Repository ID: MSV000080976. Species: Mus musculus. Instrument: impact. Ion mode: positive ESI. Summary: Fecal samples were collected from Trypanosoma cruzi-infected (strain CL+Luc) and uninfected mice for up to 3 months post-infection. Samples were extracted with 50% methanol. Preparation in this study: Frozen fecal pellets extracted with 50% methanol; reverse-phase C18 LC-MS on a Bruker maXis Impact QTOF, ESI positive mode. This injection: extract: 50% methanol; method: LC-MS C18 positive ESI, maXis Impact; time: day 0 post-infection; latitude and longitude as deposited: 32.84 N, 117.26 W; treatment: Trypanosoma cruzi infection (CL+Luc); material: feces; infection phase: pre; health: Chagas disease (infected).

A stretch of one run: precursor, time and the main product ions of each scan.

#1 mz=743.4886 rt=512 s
dominant (over 40%): 743.4875
minor (up to 10%): 117.0962 / 99.0878 / 447.2954 / 175.1398 / 233.1824 / 651.3964 / 419.2245 / 505.3377 / 157.1288 / 186.1294 / 157.1069 / 709.4366 / 389.2595 / 115.0808 / 103.0470 / 87.0528 / 477.2723 / 593.3445 / 679.4630 / 108.0932 / 371.2491

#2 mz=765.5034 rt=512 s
dominant (over 40%): 765.5024
intermediate (10 to 40%): 117.0977
minor (up to 10%): 175.1375 / 447.2946 / 233.1792 / 695.4208 / 389.2547 / 157.1089 / 753.4669 / 157.1283 / 505.3353 / 103.0462 / 679.4672 / 467.3102 / 313.2014 / 347.1755 / 563.3812 / 438.2907 / 637.3730 / 405.2079 / 496.3355 / 186.1269

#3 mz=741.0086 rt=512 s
dominant (over 40%): 117.0976 / 175.1384 / 389.2549 / 447.2898 / 737.4899 / 233.1812 / 651.3964 / 709.4352
intermediate (10 to 40%): 157.1245 / 103.0465 / 186.1295 / 419.2321 / 157.1128 / 361.1872 / 108.0931 / 738.0031 / 215.1483 / 593.3522 / 477.2691 / 505.3342 / 147.0723 / 652.4038

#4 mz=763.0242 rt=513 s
dominant (over 40%): 117.0972 / 759.5203 / 175.1360 / 389.2535 / 760.0299 / 233.1790 / 157.1259 / 505.3339
intermediate (10 to 40%): 447.2975 / 186.1284 / 87.0513 / 115.0824 / 291.2215 / 621.4189 / 331.2124 / 108.0923 / 753.4598 / 637.3715 / 463.2528 / 313.2014 / 679.4572 / 759.0359

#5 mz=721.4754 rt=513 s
dominant (over 40%): 721.4758
minor (up to 10%): 117.0974 / 491.2852 / 549.3245 / 175.1409 / 157.1273 / 665.4146 / 389.2555 / 718.4547 / 99.0861 / 607.3654 / 233.1766 / 433.2386 / 115.0810 / 157.1126 / 186.1280 / 103.0464 / 505.3329 / 692.4651 / 375.1976 / 666.4075 / 718.7975

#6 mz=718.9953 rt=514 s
dominant (over 40%): 117.0965 / 175.1366 / 103.0464 / 447.2957
intermediate (10 to 40%): 692.4743 / 433.2464 / 549.3261 / 308.2931 / 313.1986 / 157.1276 / 375.2031 / 389.2476 / 607.3738 / 233.1796 / 491.2829 / 157.1087 / 161.0868 / 666.4077 / 664.7704 / 665.4214 / 186.1282 / 81.0381

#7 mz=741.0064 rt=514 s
dominant (over 40%): 737.4959 / 117.0973 / 175.1387 / 99.0862 / 738.0048 / 447.2965
intermediate (10 to 40%): 313.2040 / 477.2708 / 233.1780 / 115.0817 / 679.4659 / 738.5215 / 651.3935 / 389.2548 / 81.0383 / 505.3372 / 361.1885 / 419.2267 / 157.1281 / 291.2223 / 108.0941 / 535.3109

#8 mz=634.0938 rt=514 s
dominant (over 40%): 505.3358 / 389.2578 / 117.0961 / 175.1393 / 447.2941 / 133.0911
intermediate (10 to 40%): 157.1080 / 563.3673 / 233.1798 / 487.3260 / 429.2864 / 631.0782 / 506.3031 / 177.1169 / 115.0819 / 632.4034 / 89.0655 / 621.4187 / 371.2461 / 331.2147 / 144.0842 / 631.3747

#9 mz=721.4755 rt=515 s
dominant (over 40%): 721.4731
minor (up to 10%): 117.0970 / 433.2425 / 447.2981 / 175.1333 / 389.2548 / 157.1097 / 375.2064 / 133.0908 / 186.1300 / 233.1823 / 103.0470 / 665.4143 / 491.2751 / 692.9697 / 549.3251 / 718.4725 / 564.3615 / 179.1022 / 115.0819 / 308.3029 / 692.4695

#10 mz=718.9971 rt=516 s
dominant (over 40%): 175.1370 / 117.0978 / 715.4828 / 115.0815 / 233.1733
intermediate (10 to 40%): 389.2512 / 447.2952 / 519.2664 / 715.9782 / 313.2021 / 157.1276 / 607.3752 / 665.4058 / 563.3818 / 99.0875 / 433.2457 / 306.2818 / 491.2896 / 255.1612 / 692.4690

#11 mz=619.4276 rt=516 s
dominant (over 40%): 117.0977 / 447.2902 / 177.1182 / 175.1400 / 616.0685 / 313.2048 / 597.3495 / 133.0927 / 616.3844 / 539.3032 / 505.3392 / 481.2621 / 157.1289
intermediate (10 to 40%): 115.0822 / 389.2559 / 331.2102 / 233.1777 / 108.0919 / 578.3403 / 484.2948 / 89.0666 / 99.0882

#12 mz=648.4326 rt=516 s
dominant (over 40%): 648.4283
intermediate (10 to 40%): 612.9169 / 612.4235 / 645.0817 / 117.0978 / 645.4139 / 175.1385
minor (up to 10%): 645.7337 / 131.0803 / 646.0628 / 613.4251 / 389.2508 / 621.4160 / 535.3305 / 613.9225 / 627.3563 / 447.2931 / 590.7256 / 646.4795 / 505.3303 / 461.2670

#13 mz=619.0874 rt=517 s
dominant (over 40%): 117.0969 / 447.2937 / 389.2550 / 505.3375 / 616.0677 / 564.3942 / 539.3096 / 233.1851 / 175.1377 / 157.1279 / 481.2635 / 331.2164 / 563.3766
intermediate (10 to 40%): 484.2948 / 313.2014 / 455.2801 / 542.3445 / 540.0144 / 115.0833 / 542.8436 / 81.0396 / 177.1161

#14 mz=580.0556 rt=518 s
dominant (over 40%): 577.0423 / 576.7139 / 577.3776
intermediate (10 to 40%): 577.2832 / 447.2932 / 117.0978 / 505.3345 / 313.2052 / 577.7213 / 389.2543 / 421.2051 / 578.2891 / 133.0882 / 233.1826 / 99.0870 / 331.2064 / 425.2581
minor (up to 10%): 371.2433

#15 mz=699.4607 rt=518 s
dominant (over 40%): 699.4620
minor (up to 10%): 117.0969 / 389.2516 / 563.3554 / 696.4733 / 175.1390 / 331.2154 / 447.2518 / 505.3063 / 697.4326 / 679.4278 / 313.2030 / 670.4616 / 447.2959 / 670.9532 / 477.3067 / 175.1019 / 115.0831 / 639.7602 / 186.1299 / 233.1810 / 371.2452

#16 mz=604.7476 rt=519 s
dominant (over 40%): 117.0957 / 447.2963 / 563.3818 / 389.2526 / 175.1407 / 491.8093 / 331.2083 / 553.3170 / 133.0920 / 437.2356 / 448.2944 / 505.3409 / 115.0797 / 601.3843 / 578.3599
intermediate (10 to 40%): 291.2178 / 495.2733 / 371.2430 / 433.2706 / 404.2372 / 491.3072 / 233.1767

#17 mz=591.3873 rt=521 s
dominant (over 40%): 591.3878
intermediate (10 to 40%): 389.2544 / 175.1360 / 117.0979 / 447.2883
minor (up to 10%): 313.1993 / 567.3340 / 133.0925 / 505.3294 / 589.6944 / 509.2944 / 563.3755 / 411.2463 / 393.2112 / 556.3489 / 89.0668 / 503.3194 / 588.6957 / 534.3189 / 87.0499 / 448.3027 / 144.0829

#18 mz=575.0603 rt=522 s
dominant (over 40%): 117.0975 / 389.2513 / 447.2928 / 505.3438 / 573.4288 / 331.2138 / 133.0926
intermediate (10 to 40%): 175.1376 / 157.1271 / 407.2302 / 465.2703 / 371.2425 / 447.7800 / 349.1873 / 477.3040 / 87.0511 / 454.2679 / 503.3279 / 571.6932 / 233.1805

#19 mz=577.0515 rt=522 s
dominant (over 40%): 577.0497
intermediate (10 to 40%): 447.2943 / 389.2504 / 349.1844 / 117.0985 / 563.3706 / 115.0836
minor (up to 10%): 331.2117 / 505.3325 / 523.3199 / 313.2003 / 233.1784 / 390.2595 / 575.3735 / 87.0466 / 175.1387 / 407.2227 / 465.2614 / 476.2966 / 371.2404 / 574.3546 / 387.2399

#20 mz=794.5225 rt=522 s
dominant (over 40%): 794.5234
intermediate (10 to 40%): 117.0964
minor (up to 10%): 175.1376 / 753.4623 / 637.3787 / 563.3782 / 791.5197 / 505.3293 / 389.2542 / 521.2966 / 313.2021 / 463.2490 / 695.4202 / 579.3315 / 791.8401 / 447.2987 / 99.0843 / 186.1274 / 233.1796 / 157.1289 / 157.1110 / 792.5303

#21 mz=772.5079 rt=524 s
dominant (over 40%): 772.5098
intermediate (10 to 40%): 175.1384 / 117.0976
minor (up to 10%): 389.2533 / 709.4343 / 186.1290 / 233.1797 / 157.1295 / 447.2953 / 767.4803 / 505.3409 / 419.2310 / 157.1102 / 563.3767 / 593.3547 / 651.3921 / 115.0817 / 331.2156 / 371.2469 / 477.2681 / 679.4570 / 103.0445

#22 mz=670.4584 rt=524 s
dominant (over 40%): 670.4589
intermediate (10 to 40%): 117.0964
minor (up to 10%): 175.1394 / 389.2537 / 447.2986 / 505.3327 / 233.1805 / 621.4216 / 99.0884 / 610.0746 / 186.1301 / 429.2833 / 115.0811 / 470.2938 / 563.3765 / 313.2074 / 157.1262 / 133.0909 / 610.3966 / 177.1167 / 528.3280 / 371.2493

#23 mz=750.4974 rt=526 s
dominant (over 40%): 750.4954
intermediate (10 to 40%): 747.8196 / 747.4875 / 748.1548
minor (up to 10%): 117.0962 / 175.1374 / 748.4935 / 563.3749 / 447.2933 / 389.2473 / 157.1260 / 233.1808 / 679.4595 / 549.3298 / 491.2816 / 87.0502 / 186.1289 / 375.2013 / 313.2038 / 433.2337 / 621.4182 / 607.3693

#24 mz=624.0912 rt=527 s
dominant (over 40%): 622.0280 / 117.0966 / 389.2531
intermediate (10 to 40%): 505.3319 / 175.1375 / 177.1177 / 447.2896 / 621.4160 / 313.2033 / 611.3694 / 144.0809 / 622.4150 / 133.0929 / 553.3217 / 233.1772 / 437.2386 / 197.1192 / 115.0826 / 448.3099 / 491.3212 / 99.0860 / 549.3422

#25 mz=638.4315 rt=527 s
dominant (over 40%): 117.0956 / 447.2944 / 563.3755 / 175.1396 / 505.3383 / 389.2527 / 621.4240 / 89.0672 / 635.4057 / 597.3434 / 81.0376 / 177.1174 / 233.1744 / 426.2587 / 371.2421 / 166.0931
intermediate (10 to 40%): 87.0519 / 157.1284 / 481.2593 / 133.0925 / 397.2368 / 636.0627

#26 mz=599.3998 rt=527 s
dominant (over 40%): 596.3868 / 596.0588 / 596.7263
intermediate (10 to 40%): 117.0965 / 175.1392 / 597.0710 / 389.2505 / 454.2645 / 563.3773 / 447.2956 / 505.3307 / 313.1983 / 425.2551 / 421.2033 / 537.2894 / 597.3998 / 103.0450 / 363.1642 / 177.1203
minor (up to 10%): 595.3622 / 255.1582 / 541.3171

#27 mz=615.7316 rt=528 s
dominant (over 40%): 615.7278
intermediate (10 to 40%): 117.0968 / 175.1374 / 389.2505 / 563.3665 / 447.2896 / 87.0503 / 133.0916 / 505.3256 / 596.0607 / 313.2006
minor (up to 10%): 465.2323 / 612.9208 / 612.4122 / 611.3505 / 233.1807 / 612.3746 / 448.2996 / 371.2411 / 115.0834 / 377.2174

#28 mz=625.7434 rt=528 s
dominant (over 40%): 625.7448
intermediate (10 to 40%): 389.2516 / 447.2923 / 117.0977 / 99.0870 / 175.1366
minor (up to 10%): 505.3380 / 331.2127 / 623.0576 / 133.0912 / 623.7010 / 462.2817 / 621.4173 / 611.3683 / 157.1268 / 622.7204 / 495.2823 / 115.0803 / 429.2894 / 563.3744 / 612.3675 / 371.2421

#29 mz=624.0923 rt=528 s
dominant (over 40%): 622.0301 / 389.2508 / 447.2893 / 505.3374 / 117.0980 / 331.2105
intermediate (10 to 40%): 563.3773 / 520.3233 / 611.3579 / 621.4130 / 233.1792 / 133.0923 / 175.1374 / 89.0640 / 177.1171 / 371.2451 / 621.0672 / 553.3176 / 313.1992 / 115.0809 / 87.0508 / 539.9975

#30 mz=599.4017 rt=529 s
dominant (over 40%): 596.3906 / 596.0580 / 596.7271
intermediate (10 to 40%): 597.3986 / 175.1397 / 597.0582 / 363.1640 / 87.0516 / 596.3342 / 505.3317 / 389.2472 / 595.3311 / 117.0962 / 447.2983 / 563.3771 / 581.3776
minor (up to 10%): 371.2399 / 422.2098 / 479.2537 / 197.1196 / 483.2953 / 115.0787

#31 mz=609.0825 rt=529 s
dominant (over 40%): 505.3339 / 117.0974 / 175.1359 / 389.2518 / 563.3790 / 133.0915 / 447.2893 / 87.0518 / 371.2374
intermediate (10 to 40%): 498.3123 / 89.0659 / 606.7303 / 115.0844 / 186.1287 / 606.3835 / 331.2101 / 233.1791 / 313.1999 / 503.3174 / 509.2912 / 157.1239 / 390.2490

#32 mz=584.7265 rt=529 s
dominant (over 40%): 582.3679 / 582.8690
intermediate (10 to 40%): 581.7128 / 505.3358 / 582.0496 / 581.3755 / 117.0966 / 175.1378 / 299.1401 / 447.2936 / 389.2529 / 313.2010
minor (up to 10%): 490.2908 / 559.3652 / 157.1250 / 377.1819 / 233.1773 / 461.2710 / 331.2091 / 255.1612 / 89.0673 / 419.2589

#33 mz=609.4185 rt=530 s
dominant (over 40%): 117.0971 / 389.2524 / 175.1388 / 505.3335 / 447.2934
intermediate (10 to 40%): 567.3344 / 606.4025 / 606.0564 / 451.2508 / 313.2021 / 371.2374 / 563.3749 / 133.0918 / 411.2496 / 393.2119 / 177.1158 / 527.3300 / 556.8539 / 510.2975 / 99.0855 / 255.1640 / 331.2018

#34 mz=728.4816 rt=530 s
dominant (over 40%): 728.4819
minor (up to 10%): 175.1383 / 117.0972 / 447.2923 / 389.2220 / 186.1299 / 447.2702 / 621.3883 / 563.3434 / 699.4798 / 233.1778 / 505.2973 / 331.2101 / 703.7970 / 157.1275 / 699.9886 / 117.0618 / 306.2814 / 679.4225 / 506.3375 / 703.4604 / 157.1129

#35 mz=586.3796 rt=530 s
dominant (over 40%): 586.3779
intermediate (10 to 40%): 389.2548 / 447.2951 / 299.1482 / 117.0988 / 583.3789 / 505.3368 / 563.3699 / 133.0923 / 175.1374 / 582.8804 / 99.0855 / 331.2145
minor (up to 10%): 313.2028 / 584.3675 / 448.3005 / 115.0781 / 319.1344 / 233.1797 / 377.1804 / 374.2107 / 583.8707

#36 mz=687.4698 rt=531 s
dominant (over 40%): 133.0923 / 99.0875 / 117.0962 / 175.1370 / 684.4491 / 629.4185 / 685.4697 / 684.9634 / 684.1125 / 684.7601 / 685.2075 / 377.2234 / 157.1275 / 144.0833 / 629.7575 / 177.1205 / 683.4482 / 115.0804 / 523.3101 / 389.2545 / 396.2516 / 505.3366

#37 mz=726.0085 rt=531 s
dominant (over 40%): 117.0988 / 175.1373 / 722.4924 / 186.1289 / 233.1831 / 389.2542 / 99.0888
intermediate (10 to 40%): 447.2939 / 723.4827 / 505.3306 / 722.7889 / 703.7991 / 447.2579 / 157.1257 / 699.4809 / 704.1293 / 703.4525 / 506.2982 / 117.0612 / 563.3514 / 87.0524 / 679.4299

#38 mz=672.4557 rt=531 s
dominant (over 40%): 670.4574
intermediate (10 to 40%): 669.4512 / 669.9505
minor (up to 10%): 117.0975 / 175.1365 / 133.0909 / 669.0942 / 669.7729 / 177.1176

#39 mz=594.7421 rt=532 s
dominant (over 40%): 117.0987 / 389.2531 / 447.2918 / 505.3374 / 563.3747 / 313.2016 / 349.1826 / 133.0918
intermediate (10 to 40%): 448.2934 / 371.2411 / 175.1367 / 115.0818 / 591.6976 / 331.2134 / 592.3754 / 592.1239 / 523.3168 / 479.2481 / 581.3466 / 451.2508 / 465.2683 / 407.2242

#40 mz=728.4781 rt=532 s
dominant (over 40%): 728.4797
minor (up to 10%): 117.0970 / 313.2013 / 703.7947 / 505.3345 / 175.1352 / 389.2537 / 447.2632 / 233.1817 / 704.1248 / 99.0882 / 699.4833 / 81.0384 / 563.3327 / 448.2940 / 703.4562 / 307.2873 / 699.9714 / 680.4295 / 674.7772 / 674.1115 / 619.3777

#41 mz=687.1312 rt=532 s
dominant (over 40%): 117.0976 / 685.2148 / 133.0907 / 629.7571 / 685.4615 / 89.0652 / 629.4177 / 684.4540 / 177.1178 / 683.4296 / 115.0816
intermediate (10 to 40%): 433.2758 / 389.2511 / 175.1359 / 99.0881 / 684.4124 / 651.4410 / 447.2807 / 621.4198 / 684.1036 / 87.0525 / 331.2159

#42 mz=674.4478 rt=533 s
dominant (over 40%): 674.4436 / 670.9612
intermediate (10 to 40%): 671.4556 / 133.0928 / 117.0964 / 670.4623 / 87.0504 / 671.7560 / 672.4206 / 671.9698 / 463.2823
minor (up to 10%): 115.0816 / 175.1386 / 177.1156 / 166.0947 / 99.0882 / 89.0665 / 653.4136 / 233.1814 / 615.0795 / 157.1303 / 389.2468

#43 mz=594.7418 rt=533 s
dominant (over 40%): 447.2935 / 117.0969 / 175.1373 / 389.2526 / 505.3321 / 591.3820 / 407.2229 / 563.3748
intermediate (10 to 40%): 331.2142 / 592.0673 / 133.0914 / 591.8846 / 564.3668 / 581.3512 / 87.0514 / 448.2938 / 115.0823 / 336.0682 / 313.1970 / 89.0661 / 523.3046 / 591.7229

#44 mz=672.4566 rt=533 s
dominant (over 40%): 670.4562
intermediate (10 to 40%): 669.4476 / 669.9515 / 117.0954 / 175.1374
minor (up to 10%): 99.0867 / 615.0788 / 505.3367 / 669.0998 / 87.0513 / 89.0654 / 133.0899 / 233.1781 / 389.2492 / 670.1088 / 115.0819 / 669.7574 / 331.2110 / 177.1185 / 463.2940 / 447.2919

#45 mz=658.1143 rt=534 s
dominant (over 40%): 133.0909 / 655.4303 / 447.2923 / 175.1371 / 654.7543 / 117.0970 / 115.0817 / 655.0910 / 389.2511 / 157.1278 / 505.3369
intermediate (10 to 40%): 89.0658 / 233.1782 / 177.1176 / 593.3858 / 131.0770 / 103.0439 / 449.2708 / 144.0824 / 600.0633 / 495.2412 / 421.2413

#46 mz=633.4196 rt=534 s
dominant (over 40%): 630.4113 / 117.0967 / 175.1378
intermediate (10 to 40%): 630.0681 / 233.1776 / 133.0916 / 389.2511 / 439.2841 / 630.7458 / 447.2933 / 631.0952 / 89.0676 / 621.4150 / 115.0816 / 157.1285 / 505.3307 / 449.2699 / 631.7422 / 101.0665 / 611.0743 / 99.0873 / 581.3143

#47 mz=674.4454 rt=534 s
dominant (over 40%): 674.4423
intermediate (10 to 40%): 670.9578 / 671.4571 / 117.0970
minor (up to 10%): 175.1361 / 389.2515 / 133.0903 / 672.0892 / 87.0507 / 447.2957 / 671.9646 / 505.3359 / 115.0842 / 563.3717 / 672.4371 / 615.0824 / 89.0673 / 671.7511 / 535.3310 / 233.1824 / 425.2604 / 433.2720

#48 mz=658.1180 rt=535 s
dominant (over 40%): 133.0925 / 389.2523 / 117.0982 / 175.1405 / 505.3353 / 447.2905 / 655.4307 / 655.1005 / 371.2409 / 99.0868 / 89.0676 / 377.2200 / 177.1153 / 621.4202
intermediate (10 to 40%): 654.7573 / 607.3989 / 115.0804 / 313.2026 / 419.2662 / 651.4341 / 656.4229 / 539.3024

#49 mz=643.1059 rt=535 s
dominant (over 40%): 640.4173 / 640.0813 / 117.0974 / 175.1395 / 133.0919 / 447.2898 / 144.0832 / 389.2499
intermediate (10 to 40%): 505.3327 / 87.0508 / 563.3738 / 640.7556 / 641.4328 / 403.2534 / 157.1220 / 625.3438 / 99.0860 / 115.0811 / 377.2139 / 233.1769 / 641.0907 / 108.0936

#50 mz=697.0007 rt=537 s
dominant (over 40%): 175.1377 / 117.0966 / 389.2549 / 447.2921 / 233.1791 / 563.3768
intermediate (10 to 40%): 505.3372 / 674.4402 / 157.1269 / 679.4566 / 99.0857 / 186.1294 / 331.2135 / 621.4178 / 115.0806 / 674.7721 / 87.0525 / 291.2187 / 157.1107 / 680.4565 / 694.1400 / 81.0384

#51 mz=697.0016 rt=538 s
dominant (over 40%): 117.0977 / 505.3385 / 389.2527 / 447.2935 / 563.3772 / 175.1369 / 233.1771 / 99.0874
intermediate (10 to 40%): 693.4607 / 133.0910 / 621.4198 / 87.0517 / 679.4604 / 313.2037 / 115.0824 / 157.1277 / 157.1087 / 186.1291 / 331.2136 / 506.3358 / 291.2257 / 89.0672

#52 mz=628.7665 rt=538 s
dominant (over 40%): 117.0971 / 626.4217 / 389.2530 / 447.2966 / 175.1382 / 108.0927 / 626.6792 / 625.7397 / 177.1168 / 625.4045 / 505.3336 / 133.0936 / 331.2115
intermediate (10 to 40%): 626.0812 / 626.9187 / 99.0898 / 567.3260 / 389.2206 / 581.3066 / 563.3739 / 157.1269 / 565.3604

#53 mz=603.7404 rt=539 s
dominant (over 40%): 601.0609 / 600.7310 / 601.3957 / 447.2928 / 117.0964 / 99.0867
intermediate (10 to 40%): 493.2686 / 87.0510 / 389.2505 / 505.3359 / 133.0931 / 377.1805 / 175.1376 / 435.2213 / 403.2626 / 331.2134 / 461.2841 / 319.1417 / 313.2004 / 548.3516 / 233.1774 / 586.0575

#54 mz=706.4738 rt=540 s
dominant (over 40%): 706.4681 / 133.0907 / 117.0972
intermediate (10 to 40%): 703.4604 / 115.0822 / 177.1176 / 175.1367 / 435.2600 / 349.1888 / 505.3254 / 87.0491 / 697.4514 / 233.1777 / 389.2404 / 648.7690 / 157.1288 / 704.1306 / 59.0585 / 449.2771 / 184.0791 / 653.4140 / 669.4145

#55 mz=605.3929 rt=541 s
dominant (over 40%): 605.3906
intermediate (10 to 40%): 389.2572 / 117.0971 / 603.4150 / 175.1376 / 87.0508 / 432.2531 / 586.3926 / 505.3393
minor (up to 10%): 403.2354 / 313.2029 / 445.2794 / 345.1967 / 490.2841 / 177.1177 / 429.2900 / 490.8096 / 157.1259 / 435.2230 / 563.3835 / 319.1409 / 447.2950

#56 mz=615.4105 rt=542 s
dominant (over 40%): 615.4071
intermediate (10 to 40%): 447.2898 / 389.2531 / 175.1375 / 505.3340 / 117.0978 / 612.3885
minor (up to 10%): 563.3734 / 133.0918 / 331.2067 / 611.8916 / 186.1293 / 87.0510 / 157.1129 / 99.0854 / 390.2556 / 612.8987 / 448.2897 / 407.2256 / 506.3437 / 115.0825 / 534.3366

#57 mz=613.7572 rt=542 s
dominant (over 40%): 611.3915 / 611.8878
intermediate (10 to 40%): 175.1398 / 389.2487 / 610.7370 / 447.2892 / 355.0731 / 505.3346 / 117.0981 / 448.2980 / 610.3969 / 133.0906 / 331.2095 / 611.0708 / 535.3425 / 157.1275 / 476.8034 / 407.2275 / 563.3772 / 429.2851 / 87.0526 / 313.1980

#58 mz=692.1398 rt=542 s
dominant (over 40%): 117.0971 / 175.1383 / 133.0923 / 689.1132 / 447.2903 / 505.3347 / 389.2516 / 233.1805 / 87.0500 / 115.0820 / 157.1279 / 563.3740 / 89.0675 / 634.1002 / 197.1195
intermediate (10 to 40%): 688.7787 / 621.4172 / 637.4149 / 349.1859 / 103.0464 / 166.0949 / 681.4345

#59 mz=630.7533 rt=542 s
dominant (over 40%): 630.7513 / 355.0726 / 223.0687 / 299.0647 / 285.0126 / 356.0760
intermediate (10 to 40%): 225.0479 / 359.0305 / 371.1014 / 117.0971 / 133.0920 / 357.0714 / 389.2491 / 447.2961 / 440.2703 / 505.3349 / 382.2249 / 563.3742 / 625.3806 / 628.7115 / 628.3910 / 300.0663

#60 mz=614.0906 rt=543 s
dominant (over 40%): 611.3909 / 611.8929 / 117.0979 / 175.1373 / 447.2934 / 389.2492
intermediate (10 to 40%): 505.3340 / 612.3954 / 563.3770 / 133.0891 / 349.1877 / 610.7346 / 407.2260 / 331.2094 / 355.0718 / 115.0820 / 313.1973 / 588.3836 / 523.3077 / 89.0661 / 371.2436 / 357.0802

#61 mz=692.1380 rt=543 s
dominant (over 40%): 117.0969 / 175.1384 / 115.0812 / 505.3354 / 177.1210 / 166.0971 / 447.2955
intermediate (10 to 40%): 689.1165 / 157.1282 / 621.4226 / 99.0861 / 87.0504 / 89.0668 / 133.0909 / 679.4583 / 688.7737 / 433.2802 / 313.2000 / 535.3423 / 634.4277 / 653.4116 / 393.2116

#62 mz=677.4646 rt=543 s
dominant (over 40%): 674.4362 / 117.0983 / 133.0926 / 175.1367 / 87.0508
intermediate (10 to 40%): 99.0868 / 177.1169 / 674.1118 / 157.1274 / 623.4011 / 477.3034 / 593.3819 / 89.0662 / 675.1078 / 675.4504 / 377.2180 / 619.4078 / 435.2557 / 233.1828 / 463.2873 / 563.3674 / 493.2994

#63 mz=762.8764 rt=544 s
dominant (over 40%): 117.0981 / 447.2954 / 737.5027 / 175.1371 / 467.3104 / 438.2896 / 505.3359 / 554.3723 / 389.2545 / 525.3571 / 496.3308 / 679.4611 / 563.3816 / 621.4206 / 157.1280 / 409.2693 / 186.1297
intermediate (10 to 40%): 233.1778 / 380.2491 / 496.8386 / 371.2416 / 467.8157
